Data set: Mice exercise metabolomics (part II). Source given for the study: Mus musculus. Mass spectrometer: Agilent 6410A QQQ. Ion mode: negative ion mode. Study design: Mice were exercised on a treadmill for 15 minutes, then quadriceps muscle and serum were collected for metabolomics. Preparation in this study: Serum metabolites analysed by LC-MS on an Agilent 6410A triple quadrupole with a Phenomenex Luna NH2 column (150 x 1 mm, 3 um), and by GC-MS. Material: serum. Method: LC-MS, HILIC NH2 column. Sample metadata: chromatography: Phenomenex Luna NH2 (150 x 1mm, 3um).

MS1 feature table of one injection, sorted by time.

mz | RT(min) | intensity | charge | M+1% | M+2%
211.069 | 0.15 | 9.4e2 | - | - | -
234.927 | 0.17 | 1.1e3 | - | - | -
280.986 | 0.17 | 8.8e2 | - | - | -
174.956 | 0.20 | 7.9e2 | - | - | -
327.018 | 0.22 | 1.0e3 | - | - | -
330.081 | 0.25 | 9.6e2 | - | - | -
326.032 | 0.27 | 1.1e3 | - | - | -
136.892 | 0.28 | 9.5e2 | - | - | -
331.101 | 0.28 | 8.2e2 | - | - | -
487.297 | 0.28 | 7.7e2 | - | - | -
345.088 | 0.32 | 1.1e3 | - | - | -
327.022 | 0.35 | 1.0e3 | - | - | -
365.032 | 0.35 | 8.0e2 | - | - | -
253.017 | 0.38 | 7.5e2 | - | - | -
262.064 | 0.42 | 9.7e2 | - | - | -
352.856 | 0.42 | 7.7e2 | - | - | -
136.894 | 0.43 | 8.6e2 | - | - | -
261.134 | 0.43 | 8.4e2 | - | - | -
174.959 | 0.47 | 9.1e2 | - | - | -
250.986 | 0.47 | 8.1e2 | - | - | -
345.092 | 0.48 | 1.5e3 | - | - | -
275.108 | 0.50 | 1.0e3 | - | - | -
316.068 | 0.50 | 9.3e2 | - | - | -
250.046 | 0.52 | 9.3e2 | - | - | -
235.182 | 0.53 | 9.8e2 | - | - | -
330.084 | 0.55 | 9.9e2 | - | - | -
314.908 | 0.57 | 8.4e2 | - | - | -
271.089 | 0.58 | 1.3e3 | - | - | -
136.938 | 0.63 | 1.2e3 | - | - | -
316.063 | 0.65 | 1.1e3 | - | - | -
250.043 | 0.65 | 1.1e3 | - | - | -
174.061 | 0.73 | 8.3e2 | - | - | -
174.957 | 0.75 | 1.1e3 | - | - | -
276.052 | 0.75 | 8.6e2 | - | - | -
261.136 | 0.77 | 7.4e2 | - | - | -
211.068 | 0.78 | 9.3e2 | - | - | -
192.072 | 0.78 | 7.6e2 | - | - | -
195.035 | 0.80 | 7.9e2 | - | - | -
251.040 | 0.80 | 7.5e2 | - | - | -
194.908 | 0.83 | 1.8e3 | - | - | -
326.035 | 0.85 | 9.7e2 | - | - | -
316.067 | 0.85 | 9.3e2 | - | - | -
136.895 | 0.85 | 8.9e2 | - | - | -
263.057 | 0.90 | 2.2e3 | - | - | -
195.038 | 0.90 | 8.3e2 | - | - | -
262.064 | 0.92 | 1.0e3 | - | - | -
272.884 | 0.92 | 9.4e2 | - | - | -
356.996 | 0.92 | 7.7e2 | - | - | -
288.067 | 0.92 | 7.4e2 | - | - | -
998.021 | 0.93 | 8.2e2 | - | - | -
274.052 | 0.95 | 2.0e3 | - | - | -
312.908 | 0.97 | 1.6e3 | - | - | -
341.035 | 0.97 | 8.3e2 | - | - | -
271.087 | 1.00 | 1.4e3 | - | - | -
225.080 | 1.02 | 1.1e3 | - | - | -
287.914 | 1.03 | 9.9e2 | - | - | -
286.104 | 1.05 | 7.5e2 | - | - | -
316.064 | 1.07 | 1.2e3 | - | - | -
250.981 | 1.07 | 9.2e2 | - | - | -
280.985 | 1.07 | 9.1e2 | - | - | -
277.054 | 1.08 | 8.6e2 | - | - | -
336.900 | 1.13 | 1.2e3 | - | - | -
141.018 | 1.13 | 1.0e3 | - | - | -
694.959 | 1.13 | 8.9e2 | - | - | -
227.203 | 1.15 | 1.5e3 | - | - | -
234.007 | 1.15 | 9.5e2 | - | - | -
276.054 | 1.15 | 8.9e2 | - | - | -
326.030 | 1.17 | 1.1e3 | - | - | -
327.019 | 1.17 | 1.1e3 | - | - | -
388.133 | 1.17 | 9.3e2 | - | - | -
330.976 | 1.18 | 9.2e2 | - | - | -
326.032 | 1.20 | 1.2e3 | - | - | -
248.048 | 1.22 | 2.2e3 | - | - | -
256.239 | 1.22 | 1.7e3 | - | - | -
197.808 | 1.23 | 2.0e3 | - | - | -
199.171 | 1.23 | 1.2e3 | - | - | -
173.960 | 1.23 | 1.2e3 | - | - | -
330.924 | 1.25 | 1.3e3 | - | - | -
235.186 | 1.25 | 1.0e3 | - | - | -
194.908 | 1.27 | 1.8e3 | 1 | 22 | 41
250.043 | 1.27 | 1.1e3 | - | - | -
253.018 | 1.27 | 8.4e2 | - | - | -
271.089 | 1.28 | 1.2e3 | - | - | -
225.083 | 1.30 | 1.0e3 | - | - | -
199.809 | 1.30 | 9.3e2 | - | - | -
276.052 | 1.30 | 8.0e2 | - | - | -
262.067 | 1.33 | 9.6e2 | - | - | -
644.959 | 1.33 | 7.7e2 | - | - | -
365.031 | 1.35 | 9.0e2 | - | - | -
209.070 | 1.37 | 1.4e3 | - | - | -
190.018 | 1.38 | 7.6e2 | - | - | -
312.911 | 1.40 | 1.7e3 | 1 | 25 | 60
241.218 | 1.40 | 9.1e2 | - | - | -
316.067 | 1.43 | 9.4e2 | - | - | -
1031.981 | 1.47 | 8.2e2 | - | - | -
136.937 | 1.48 | 1.2e3 | - | - | -
232.999 | 1.48 | 8.5e2 | - | - | -
272.884 | 1.48 | 8.1e2 | - | - | -
227.204 | 1.50 | 1.3e3 | - | - | -
180.993 | 1.50 | 1.1e3 | - | - | -
